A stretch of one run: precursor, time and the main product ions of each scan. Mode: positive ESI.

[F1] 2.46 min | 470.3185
110.0673 = 22
115.0829 = 19
120.0761 = 29
126.0491 = 17
129.0986 = 37
130.0831 = 18
136.0710 = 100
137.0734 = 27
141.0994 = 18
143.1156 = 20
147.0711 = 30
147.1082 = 16
159.1067 = 28
166.0835 = 17
169.0877 = 22
171.1103 = 17
172.1092 = 16
175.1113 = 21
181.0778 = 61
183.1048 = 15
183.1427 = 26
186.1214 = 19
187.1013 = 17
187.1353 = 27
197.1218 = 15
209.0218 = 16
226.1089 = 36
239.1181 = 90
240.1248 = 26
244.1607 = 27
245.1056 = 32
255.1120 = 49
284.1866 = 18
297.1194 = 24
301.1778 = 16
357.1956 = 18

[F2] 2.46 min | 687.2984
102.0519 = 35
110.0676 = 38
129.0619 = 13
130.0456 = 21
136.0720 = 27
148.0568 = 68
157.1293 = 44
185.1231 = 26
201.0792 = 36
209.0950 = 18
258.1023 = 20
261.1367 = 100
262.1380 = 18
272.1137 = 24
300.1457 = 16
337.1873 = 39
365.1806 = 50
395.1540 = 13
407.6764 = 17
408.2213 = 18
421.6798 = 29
422.1805 = 15
436.2174 = 51
437.2170 = 15
457.1982 = 22
457.6959 = 16
493.2328 = 20
507.7154 = 15
521.7154 = 70
522.2188 = 26
522.7125 = 14
557.2316 = 40
557.7328 = 14
594.2803 = 16
622.2758 = 35
623.2760 = 24

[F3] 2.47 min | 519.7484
110.0673 = 55
120.0767 = 32
129.0984 = 100
130.0808 = 25
130.1006 = 24
131.0766 = 22
136.0713 = 54
141.0618 = 54
141.0946 = 49
157.1263 = 25
159.0753 = 25
171.1077 = 24
173.0858 = 23
173.1240 = 26
185.0824 = 26
187.0653 = 26
187.1007 = 26
188.1035 = 31
189.0802 = 22
198.0851 = 23
201.1172 = 28
211.1513 = 36
215.1318 = 33
216.0894 = 27
228.1236 = 29
229.1167 = 33
231.1003 = 25
233.1574 = 23
251.1452 = 22
262.1393 = 27
263.1263 = 31
276.1628 = 33
279.1237 = 25
327.1344 = 28
353.1703 = 23
374.2317 = 25

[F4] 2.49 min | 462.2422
104.0500 = 9
117.0623 = 18
129.0981 = 21
132.0976 = 36
141.0964 = 5
145.0562 = 42
157.0945 = 8
159.1079 = 8
169.0912 = 9
173.1230 = 45
174.0525 = 13
187.0639 = 6
187.1020 = 67
188.1034 = 5
198.1157 = 5
199.1038 = 6
201.0628 = 16
201.1166 = 16
215.0965 = 8
215.1309 = 8
216.1278 = 32
217.1480 = 13
219.0736 = 13
219.1273 = 100
220.1300 = 12
226.1116 = 17
226.1466 = 8
244.1213 = 49
244.1587 = 15
245.1227 = 5
247.0674 = 34
286.1335 = 5
300.1811 = 8
302.1238 = 6
313.1399 = 16
331.1515 = 19

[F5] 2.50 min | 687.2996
102.0510 = 32
110.0687 = 100
129.0992 = 61
130.0463 = 36
136.0753 = 56
148.0574 = 55
155.0808 = 38
157.1295 = 90
172.1068 = 46
185.1230 = 52
185.1559 = 51
201.0817 = 34
209.1001 = 33
228.1295 = 35
242.1452 = 62
244.1552 = 48
261.1363 = 88
277.1090 = 31
291.1573 = 41
324.1860 = 31
337.1863 = 36
347.1721 = 31
360.1958 = 50
365.1841 = 68
366.1885 = 33
371.1807 = 33
408.2047 = 31
437.2307 = 31
443.7060 = 33
444.2332 = 31
493.2372 = 35
521.7171 = 87
522.2138 = 32
557.2321 = 46
622.2738 = 47
662.3317 = 30

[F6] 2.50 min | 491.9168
102.0508 = 20
110.0683 = 15
127.0828 = 19
129.0975 = 100
130.0813 = 23
147.0735 = 17
147.1077 = 32
156.0720 = 16
173.1229 = 23
183.1436 = 16
186.1173 = 24
187.1014 = 22
189.0807 = 22
196.1012 = 27
197.1211 = 23
199.0643 = 19
201.1180 = 18
203.0610 = 15
215.0995 = 19
217.0755 = 30
226.1471 = 19
243.1269 = 19
244.1587 = 87
256.1180 = 17
272.0796 = 41
283.1314 = 28
284.1326 = 14
290.0898 = 33
301.1423 = 20
357.2372 = 15
370.1628 = 27
389.1596 = 15
396.2120 = 27
414.2231 = 23
415.2276 = 14
441.2328 = 15

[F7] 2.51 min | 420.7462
102.0500 = 7
127.0816 = 15
129.0965 = 17
130.0808 = 15
147.1064 = 24
155.0751 = 79
156.0787 = 6
157.1271 = 4
159.0699 = 8
169.1271 = 3
187.0632 = 15
197.1191 = 5
199.1722 = 50
200.1308 = 5
200.1750 = 5
215.1304 = 6
218.1407 = 27
219.1444 = 3
227.1649 = 6
243.1221 = 5
256.1183 = 17
272.1496 = 4
284.1125 = 100
285.1153 = 12
300.1425 = 16
307.6665 = 18
308.1671 = 5
327.1531 = 3
331.2199 = 11
351.1868 = 4
355.1479 = 5
369.1976 = 13
370.2007 = 3
371.1780 = 3
397.1923 = 20
398.1934 = 4

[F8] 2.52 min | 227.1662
91.0481 = 6
97.0582 = 7
97.9633 = 6
100.9297 = 6
106.0583 = 7
108.0367 = 6
114.0860 = 100
115.0905 = 7
116.9638 = 7
118.9412 = 6
118.9678 = 5
119.0800 = 6
121.0839 = 6
123.0759 = 13
128.9597 = 7
142.0643 = 6
142.9898 = 6
149.0933 = 7
157.0134 = 12
158.0863 = 6
163.1035 = 6
165.0109 = 6
165.0390 = 7
167.9990 = 6
170.0405 = 6
172.0813 = 8
180.9835 = 5
186.9442 = 6
189.0674 = 5
189.1084 = 7
190.9916 = 7
201.1351 = 6
203.0113 = 6
207.0529 = 6
209.0484 = 5
210.0814 = 6

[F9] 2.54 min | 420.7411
102.0496 = 5
127.0795 = 18
129.0954 = 16
130.0792 = 12
141.0575 = 5
147.1046 = 29
148.1073 = 4
155.0733 = 90
156.0750 = 8
159.0672 = 8
169.1238 = 4
185.1173 = 4
187.0612 = 21
188.0629 = 4
197.1159 = 12
199.1694 = 43
200.1291 = 5
200.1711 = 6
215.1283 = 7
218.1381 = 29
227.1634 = 6
243.1212 = 8
256.1151 = 23
272.1445 = 5
284.1089 = 100
285.1116 = 16
286.1117 = 4
300.1401 = 16
308.1650 = 4
331.2126 = 11
351.1822 = 4
355.1403 = 6
369.1930 = 15
373.1874 = 4
397.1855 = 21
398.1890 = 5

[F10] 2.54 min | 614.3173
115.0839 = 35
120.0740 = 34
129.0947 = 100
136.0697 = 29
141.0613 = 33
141.0939 = 40
143.1087 = 30
147.1021 = 32
155.0764 = 36
159.0670 = 37
169.0524 = 46
169.0891 = 79
182.1250 = 31
183.1035 = 34
185.0833 = 49
185.1551 = 90
199.1664 = 33
203.0957 = 49
212.0915 = 39
213.0746 = 32
213.1478 = 63
215.1313 = 56
226.1105 = 30
228.1209 = 34
229.1427 = 49
230.1010 = 84
233.0983 = 34
240.1217 = 45
243.1201 = 56
252.1197 = 36
269.0975 = 30
393.2185 = 30
451.2007 = 35
485.2461 = 31
541.3209 = 37
600.2247 = 33

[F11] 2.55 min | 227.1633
75.9904 = 10
91.0510 = 8
99.9670 = 9
100.9273 = 21
101.9342 = 11
102.1109 = 8
105.0625 = 8
110.9661 = 8
114.0844 = 100
115.0506 = 9
115.0887 = 14
115.1081 = 8
118.9376 = 16
119.0829 = 9
120.0785 = 14
121.0956 = 17
130.0594 = 12
130.8908 = 8
133.0636 = 8
136.9191 = 12
136.9452 = 8
137.0541 = 10
137.9865 = 8
139.9924 = 8
143.8879 = 9
145.9218 = 10
153.0837 = 19
156.0266 = 11
163.9383 = 8
167.9944 = 9
170.9027 = 9
172.0949 = 8
172.9822 = 9
185.0444 = 8
202.9863 = 8
220.9803 = 9

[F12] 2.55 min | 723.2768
104.0469 = 15
127.0806 = 14
143.1102 = 20
175.0814 = 38
189.0581 = 9
202.0720 = 12
203.0737 = 60
213.0926 = 9
220.0807 = 28
246.0781 = 41
260.0927 = 100
261.0943 = 15
284.1221 = 10
302.1392 = 24
328.1557 = 9
333.1065 = 9
334.0886 = 28
345.1764 = 61
346.1785 = 14
351.1135 = 40
373.1701 = 41
374.1748 = 11
375.1684 = 9
416.1754 = 7
417.1613 = 8
428.2073 = 18
433.1775 = 9
442.1870 = 11
476.2044 = 12
503.1994 = 10
504.2021 = 20
505.1957 = 8
573.2157 = 10
618.2383 = 10
706.2510 = 8
723.2798 = 27

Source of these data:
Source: Homo sapiens
MS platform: maXis
Preparation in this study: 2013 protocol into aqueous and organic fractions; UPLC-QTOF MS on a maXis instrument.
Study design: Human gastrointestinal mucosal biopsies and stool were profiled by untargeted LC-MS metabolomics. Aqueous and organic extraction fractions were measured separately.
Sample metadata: method: organic extract, maXis; material: gastrointestinal mucosal biopsy or stool
Dataset: Human dataset
